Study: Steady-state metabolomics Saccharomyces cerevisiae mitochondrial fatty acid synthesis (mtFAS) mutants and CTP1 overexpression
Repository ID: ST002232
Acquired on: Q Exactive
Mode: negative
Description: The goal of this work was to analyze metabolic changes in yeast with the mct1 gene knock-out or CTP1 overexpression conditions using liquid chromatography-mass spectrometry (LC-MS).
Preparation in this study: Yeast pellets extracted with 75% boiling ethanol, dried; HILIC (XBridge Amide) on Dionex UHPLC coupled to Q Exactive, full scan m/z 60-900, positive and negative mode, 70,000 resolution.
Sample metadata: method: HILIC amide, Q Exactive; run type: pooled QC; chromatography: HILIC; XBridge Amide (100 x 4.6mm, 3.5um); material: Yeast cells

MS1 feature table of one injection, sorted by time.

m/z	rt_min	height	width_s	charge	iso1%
222.078	1.35	4.6e6	1	-	-
134.060	1.35	4.6e6	4	-	-
197.083	1.35	4.6e6	4	-	-
255.100	1.35	4.6e6	3	-	-
185.047	1.35	4.5e6	2	-	-
243.100	1.35	4.5e6	2	-	-
160.063	1.35	4.4e6	2	-	-
195.068	1.35	4.4e6	2	-	-
229.084	1.35	4.3e6	1	-	-
253.084	1.35	4.2e6	1	-	-
172.052	1.35	4.1e6	4	-	-
235.074	1.35	4.1e6	1	-	-
212.058	1.35	4.0e6	2	-	-
148.063	1.35	4.0e6	4	-	-
201.089	1.35	3.9e6	4	-	-
146.047	1.35	3.9e6	1	-	-
144.044	1.35	3.9e6	1	-	-
170.072	1.35	3.8e6	4	-	-
204.089	1.35	3.8e6	2	-	-
208.063	1.35	3.7e6	1	-	-
279.111	1.35	3.6e6	1	-	-
144.021	1.35	3.6e6	3	-	-
267.100	1.35	3.5e6	2	-	-
240.100	1.35	3.5e6	1	-	-
197.058	1.35	3.4e6	2	-	-
154.041	1.35	3.4e6	1	-	-
250.085	1.35	3.4e6	1	-	-
176.083	1.35	3.4e6	3	-	-
191.094	1.35	3.3e6	4	-	-
230.105	1.35	3.3e6	4	-	-
118.005	1.35	3.3e6	1	-	-
240.089	1.35	3.2e6	2	-	-
227.069	1.35	3.2e6	1	-	-
213.078	1.35	2.9e6	2	-	-
226.110	1.35	2.9e6	4	-	-
214.110	1.35	2.9e6	6	-	-
242.105	1.35	2.8e6	3	-	-
253.121	1.35	2.7e6	2	-	-
262.084	1.35	2.7e6	2	-	-
257.116	1.35	2.7e6	1	-	-
221.058	1.35	2.7e6	1	-	-
236.094	1.35	2.6e6	3	-	-
290.116	1.35	2.6e6	1	-	-
129.034	1.35	2.6e6	2	-	-
167.036	1.35	2.6e6	1	-	-
254.116	1.35	2.6e6	1	-	-
174.042	1.35	2.6e6	1	-	-
178.062	1.35	2.6e6	27	-	-
226.085	1.35	2.6e6	1	-	-
280.131	1.35	2.5e6	1	-	-
239.069	1.35	2.5e6	1	-	-
215.094	1.35	2.5e6	3	-	-
263.105	1.35	2.5e6	1	-	-
218.105	1.35	2.4e6	4	-	-
241.121	1.35	2.4e6	3	-	-
269.116	1.35	2.4e6	2	-	-
317.127	1.35	2.4e6	1	-	-
133.016	1.35	2.4e6	1	-	-
265.120	1.35	2.4e6	2	-	-
156.032	1.35	2.3e6	1	-	-
268.095	1.35	2.3e6	2	-	-
211.063	1.35	2.3e6	1	-	-
151.063	1.35	2.2e6	4	-	-
296.126	1.35	2.2e6	1	-	-
114.010	1.35	2.2e6	3	-	-
185.071	1.35	2.1e6	2	-	-
215.069	1.35	2.1e6	2	-	-
149.036	1.35	2.1e6	6	-	-
238.073	1.35	2.1e6	2	-	-
143.049	1.35	2.0e6	2	-	-
209.058	1.35	2.0e6	2	-	-
194.047	1.35	2.0e6	1	-	-
197.047	1.35	2.0e6	6	-	-
292.131	1.35	2.0e6	3	-	-
201.078	1.35	6.6e6	4	-	-
251.105	1.35	6.5e6	2	-	-
241.084	1.35	6.1e6	2	-	-
291.111	1.35	4.5e6	1	-	-
276.100	1.35	4.4e6	1	-	-
305.127	1.35	4.1e6	1	-	-
282.111	1.35	3.6e6	1	-	-
303.111	1.35	3.0e6	2	-	-
293.127	1.35	2.8e6	1	-	-
294.111	1.35	2.6e6	1	-	-
332.138	1.35	2.5e6	2	-	-
280.095	1.35	2.3e6	1	-	-
292.095	1.35	2.1e6	2	-	-
281.115	1.35	2.0e6	2	-	-
309.122	1.35	2.0e6	2	-	-
268.131	1.35	2.0e6	1	-	-
234.078	1.35	2.0e6	1	-	-
136.892	1.36	6.5e6	2	-	-
82.041	1.39	8.9e6	3	-	-
102.010	1.40	3.5e6	4	-	-
145.016	1.40	3.4e6	1	-	-
81.046	1.40	5.5e6	9	-	-
79.030	1.40	4.4e6	4	-	-
91.033	1.40	2.9e6	4	-	-
92.034	1.40	2.5e6	14	-	-
103.018	1.40	2.3e6	3	-	-
82.030	1.42	9.1e6	5	-	-
120.021	1.42	8.7e6	1	-	-
95.025	1.42	8.6e6	6	-	-
82.041	1.42	8.3e6	3	-	-
107.038	1.42	6.9e6	1	-	-
117.021	1.42	5.6e6	1	-	-
108.021	1.42	4.8e6	1	-	-
121.028	1.42	3.6e6	1	-	-
131.041	1.42	3.1e6	1	-	-
129.034	1.42	2.8e6	1	-	-
119.045	1.42	2.7e6	1	-	-
94.041	1.42	2.7e6	1	-	-
124.015	1.42	2.6e6	1	-	-
85.004	1.42	6.0e6	43	-	-
307.195	1.43	6.5e6	5	1	15
351.221	1.43	2.6e6	5	-	-
146.047	1.44	4.7e6	1	-	-
91.033	1.45	2.8e6	5	-	-
180.032	1.45	2.3e6	3	-	-
169.052	1.45	1.2e7	2	-	-
93.010	1.45	1.2e7	3	-	-
156.057	1.45	1.2e7	6	-	-
182.047	1.45	1.1e7	2	1	9
143.036	1.45	9.7e6	2	-	-
120.021	1.45	9.6e6	3	-	-
170.047	1.45	8.8e6	2	-	-
159.031	1.45	8.2e6	2	-	-
188.058	1.45	6.9e6	2	-	-
141.021	1.45	6.8e6	2	-	-
181.052	1.45	6.7e6	3	-	-
172.052	1.45	4.7e6	3	-	-
144.020	1.45	4.7e6	3	-	-
132.021	1.45	4.6e6	3	-	-
121.028	1.45	4.4e6	2	-	-
144.044	1.45	4.2e6	3	-	-
243.100	1.45	4.2e6	5	-	-
226.073	1.45	4.2e6	4	-	-
158.055	1.45	4.2e6	3	-	-
118.005	1.45	3.9e6	3	-	-
208.063	1.45	3.7e6	2	-	-
102.010	1.45	3.7e6	3	-	-
235.074	1.45	3.5e6	2	-	-
276.100	1.45	3.3e6	2	-	-
191.094	1.45	3.3e6	6	-	-
124.015	1.45	3.2e6	3	-	-
203.094	1.45	3.2e6	6	-	-
171.031	1.45	3.1e6	2	-	-
269.115	1.45	3.1e6	3	-	-
154.041	1.45	3.0e6	2	-	-
186.042	1.45	2.9e6	2	-	-
282.111	1.45	2.9e6	4	-	-
279.111	1.45	2.9e6	3	-	-
130.029	1.45	2.7e6	3	-	-
133.016	1.45	2.5e6	3	-	-
140.026	1.45	2.5e6	2	-	-
194.047	1.45	2.5e6	3	-	-
156.032	1.45	2.4e6	2	-	-
77.014	1.45	2.4e6	3	-	-
121.056	1.45	2.4e6	3	-	-
185.071	1.45	2.4e6	3	-	-
197.047	1.45	2.3e6	4	-	-
238.073	1.45	2.2e6	3	-	-
265.121	1.45	2.2e6	3	-	-
168.032	1.45	2.1e6	3	-	-
215.069	1.45	2.1e6	2	-	-
158.073	1.46	6.9e6	6	-	-
224.094	1.46	4.8e6	6	-	-
278.116	1.46	3.7e6	3	-	-
137.036	1.46	3.1e6	32	-	-
253.121	1.46	3.0e6	3	-	-
114.010	1.46	2.6e6	4	-	-
190.062	1.46	2.3e6	6	-	-
290.116	1.46	2.2e6	3	-	-
120.061	1.46	2.2e6	3	-	-
279.163	1.46	4.9e6	5	-	-
381.232	1.46	2.5e6	4	-	-
241.121	1.46	2.4e6	3	-	-
309.174	1.48	5.2e6	4	-	-
353.200	1.48	3.9e6	3	1	23
337.205	1.48	3.1e6	5	-	-
353.215	1.48	2.5e6	3	-	-
347.099	1.48	2.4e6	3	-	-
395.247	1.48	2.1e6	5	-	-
341.195	1.49	3.9e6	2	-	-
397.226	1.49	2.6e6	4	-	-
82.041	1.50	6.9e6	3	-	-
182.047	1.51	1.3e7	1	-	-
237.089	1.51	1.2e7	1	-	-
143.036	1.51	1.1e7	1	-	-
158.047	1.51	1.1e7	1	1	11
211.074	1.51	1.0e7	1	1	10
147.031	1.51	9.4e6	2	-	-
252.100	1.51	8.9e6	1	-	-
106.045	1.51	8.7e6	2	-	-
141.021	1.51	8.4e6	1	-	-
214.073	1.51	8.2e6	2	-	-
170.047	1.51	7.9e6	1	-	-
223.074	1.51	7.8e6	1	-	-
239.105	1.51	7.0e6	1	-	-
117.021	1.51	7.0e6	2	-	-
174.079	1.51	6.8e6	6	-	-
187.074	1.51	6.7e6	1	-	-
200.058	1.51	6.7e6	2	-	-
199.074	1.51	6.4e6	2	-	-
201.078	1.51	5.5e6	2	-	-
251.105	1.51	5.3e6	1	-	-
255.100	1.51	5.0e6	1	-	-
195.068	1.51	4.9e6	1	-	-
160.063	1.51	4.9e6	2	-	-
185.047	1.51	4.7e6	2	-	-
249.089	1.51	4.7e6	1	-	-
264.100	1.51	4.7e6	1	-	-
212.058	1.51	4.6e6	1	-	-
241.084	1.51	4.3e6	2	-	-
238.085	1.51	4.2e6	1	-	-
150.031	1.51	4.2e6	2	-	-
253.084	1.51	4.1e6	1	-	-
235.074	1.51	3.9e6	2	-	-
119.045	1.51	3.9e6	2	-	-
146.047	1.51	3.9e6	2	-	-
106.037	1.51	3.8e6	1	-	-
197.058	1.51	3.7e6	1	-	-
250.085	1.51	3.7e6	1	-	-
135.031	1.51	3.7e6	2	-	-
240.089	1.51	3.5e6	1	-	-
276.100	1.51	3.5e6	1	-	-
154.041	1.51	3.1e6	2	-	-
240.100	1.51	3.1e6	5	-	-
198.042	1.51	3.1e6	1	-	-
291.111	1.51	3.0e6	1	-	-
227.069	1.51	3.0e6	2	-	-
267.100	1.51	3.0e6	2	-	-
279.111	1.51	2.8e6	1	-	-
226.085	1.51	2.8e6	2	-	-
167.036	1.51	2.7e6	1	-	-
209.058	1.51	2.6e6	1	-	-
176.058	1.51	2.5e6	6	-	-
140.026	1.51	2.5e6	1	-	-
293.127	1.51	2.5e6	1	-	-
290.116	1.51	2.4e6	1	-	-
180.032	1.51	2.4e6	1	-	-
263.105	1.51	2.4e6	1	-	-
303.111	1.51	2.3e6	2	-	-
168.032	1.51	2.2e6	2	-	-
215.069	1.51	2.2e6	2	-	-
221.058	1.51	2.2e6	2	-	-
224.058	1.51	2.1e6	1	-	-
134.040	1.51	2.1e6	4	-	-
130.029	1.51	2.1e6	1	-	-
317.127	1.51	2.1e6	1	-	-
183.031	1.51	2.1e6	1	-	-
232.084	1.51	2.1e6	2	-	-
262.084	1.51	2.1e6	1	-	-
292.132	1.51	2.0e6	4	-	-
184.071	1.51	2.0e6	1	-	-
106.005	1.51	1.9e6	1	-	-
148.071	1.51	1.9e6	7	-	-
222.078	1.51	4.9e6	1	-	-
144.021	1.51	4.8e6	2	-	-
118.005	1.51	4.3e6	2	-	-
102.010	1.51	3.5e6	1	-	-
171.031	1.51	3.3e6	2	-	-
305.127	1.51	3.2e6	1	-	-
120.061	1.51	2.6e6	3	-	-
156.032	1.51	2.6e6	1	-	-
133.016	1.51	2.3e6	2	-	-
211.063	1.51	2.1e6	2	-	-
294.111	1.51	2.1e6	2	-	-
298.156	1.52	4.6e6	4	-	-
323.168	1.52	2.3e6	5	-	-
106.037	1.52	2.4e6	1	-	-
653.302	1.53	1.0e7	4	1	36
82.030	1.54	7.8e6	3	-	-
106.037	1.54	4.5e6	2	-	-
106.036	1.54	2.0e6	2	-	-
107.038	1.55	6.1e6	2	-	-
84.028	1.55	2.2e6	2	-	-
156.032	1.55	2.2e6	2	-	-
305.127	1.55	2.1e6	2	-	-
90.013	1.55	2.1e6	5	-	-
82.030	1.56	6.1e6	1	-	-
82.030	1.59	7.1e6	3	-	-
120.061	1.59	2.1e6	3	-	-
126.905	1.59	2.9e6	4	-	-
266.116	1.59	4.8e6	5	-	-
230.105	1.59	3.1e6	4	-	-
254.116	1.59	2.9e6	1	-	-
214.110	1.59	2.6e6	17	-	-
149.083	1.59	2.5e6	2	-	-
215.105	1.59	2.4e6	2	-	-
280.131	1.59	2.3e6	1	-	-
296.126	1.59	2.3e6	1	-	-
215.094	1.59	2.2e6	4	-	-
241.121	1.59	2.0e6	6	-	-
107.038	1.60	6.8e6	2	-	-
106.036	1.60	4.5e6	2	-	-
93.046	1.61	2.1e6	8	-	-
252.100	1.61	8.6e6	2	-	-
134.895	1.61	5.9e6	2	-	-
250.085	1.61	3.7e6	1	-	-
253.084	1.61	3.0e6	4	-	-
282.111	1.61	2.9e6	1	-	-
293.127	1.61	2.1e6	4	-	-
303.111	1.62	2.3e6	4	-	-
123.068	1.63	2.4e6	4	-	-
159.031	1.63	9.3e6	2	-	-
82.030	1.63	6.7e6	2	-	-
158.036	1.63	6.5e6	2	-	-
81.046	1.63	4.8e6	6	-	-
124.015	1.63	3.9e6	3	-	-
102.010	1.63	3.7e6	2	-	-
135.031	1.63	3.7e6	6	-	-
255.100	1.63	3.7e6	6	-	-
171.031	1.63	3.2e6	2	-	-
186.042	1.63	3.2e6	2	-	-
119.037	1.63	3.1e6	2	-	-
176.047	1.63	2.5e6	2	-	-
198.042	1.63	2.5e6	5	-	-
209.058	1.63	2.2e6	3	-	-
179.058	1.63	2.0e6	6	-	-
215.069	1.63	2.0e6	7	-	-
82.041	1.63	8.5e6	6	-	-
123.020	1.63	3.9e6	2	-	-
135.020	1.63	2.9e6	10	-	-
196.063	1.64	1.3e7	2	-	-
182.047	1.64	1.1e7	2	-	-
143.036	1.64	1.1e7	2	-	-
141.021	1.64	8.7e6	2	-	-
170.047	1.64	8.7e6	2	1	10
223.074	1.64	7.7e6	2	-	-
117.021	1.64	7.4e6	2	-	-
108.021	1.64	6.8e6	2	-	-
200.058	1.64	6.6e6	2	-	-
264.100	1.64	6.1e6	3	-	-
181.052	1.64	5.5e6	4	-	-
187.074	1.64	5.2e6	2	-	-
190.074	1.64	4.9e6	3	-	-
185.047	1.64	4.8e6	5	-	-
238.085	1.64	4.7e6	3	-	-
164.047	1.64	4.7e6	8	-	-
146.047	1.64	4.7e6	2	-	-
118.005	1.64	4.5e6	3	-	-
144.021	1.64	4.5e6	3	-	-
158.055	1.64	4.3e6	3	-	-
235.074	1.64	4.2e6	2	-	-
145.016	1.64	3.7e6	3	-	-
276.100	1.64	3.4e6	3	-	-
291.111	1.64	3.4e6	3	-	-
267.100	1.64	3.2e6	4	-	-
263.105	1.64	3.1e6	3	-	-
191.058	1.64	3.1e6	4	-	-
129.034	1.64	3.0e6	2	-	-
227.069	1.64	2.9e6	3	-	-
156.032	1.64	2.9e6	3	-	-
174.042	1.64	2.8e6	3	-	-
130.029	1.64	2.6e6	3	-	-
103.018	1.64	2.6e6	5	-	-
277.095	1.64	2.5e6	3	-	-
180.032	1.64	2.5e6	6	-	-
290.116	1.64	2.3e6	3	-	-
134.040	1.64	2.3e6	2	-	-
221.058	1.64	2.2e6	4	-	-
226.085	1.64	2.2e6	2	-	-
211.063	1.64	2.0e6	7	-	-
185.058	1.64	2.0e6	4	-	-
214.093	1.64	1.9e6	3	-	-
167.036	1.65	2.9e6	3	-	-
140.026	1.65	2.7e6	3	-	-
92.029	1.65	2.0e6	7	-	-
294.111	1.65	2.0e6	3	-	-
183.031	1.65	1.9e6	4	-	-
134.895	1.66	4.2e6	3	-	-
156.057	1.66	1.2e7	3	1	12
161.047	1.66	1.0e7	4	-	-
115.030	1.66	9.6e6	3	-	-
158.047	1.66	9.1e6	3	-	-
82.041	1.66	8.8e6	2	-	-
82.030	1.66	8.6e6	2	-	-
96.057	1.66	8.5e6	14	-	-
107.038	1.66	6.7e6	2	-	-
134.073	1.66	5.1e6	16	-	-
81.046	1.66	5.1e6	2	-	-
144.044	1.66	4.6e6	4	-	-
138.067	1.66	4.4e6	16	-	-
222.078	1.66	3.9e6	3	-	-
111.020	1.66	3.3e6	12	-	-
129.046	1.66	3.2e6	4	-	-
165.078	1.66	3.0e6	16	-	-
119.049	1.66	2.7e6	2	-	-
152.047	1.66	2.3e6	14	-	-
125.036	1.66	2.5e6	14	-	-
92.014	1.66	2.1e6	2	-	-
142.016	1.66	1.9e6	9	-	-
81.046	1.68	4.4e6	4	-	-
110.073	1.68	2.1e6	13	-	-
82.041	1.70	6.8e6	4	-	-
249.089	1.70	4.0e6	3	-	-
240.089	1.70	2.8e6	4	-	-
138.031	1.70	2.5e6	10	-	-
379.216	1.71	4.8e6	1	-	-
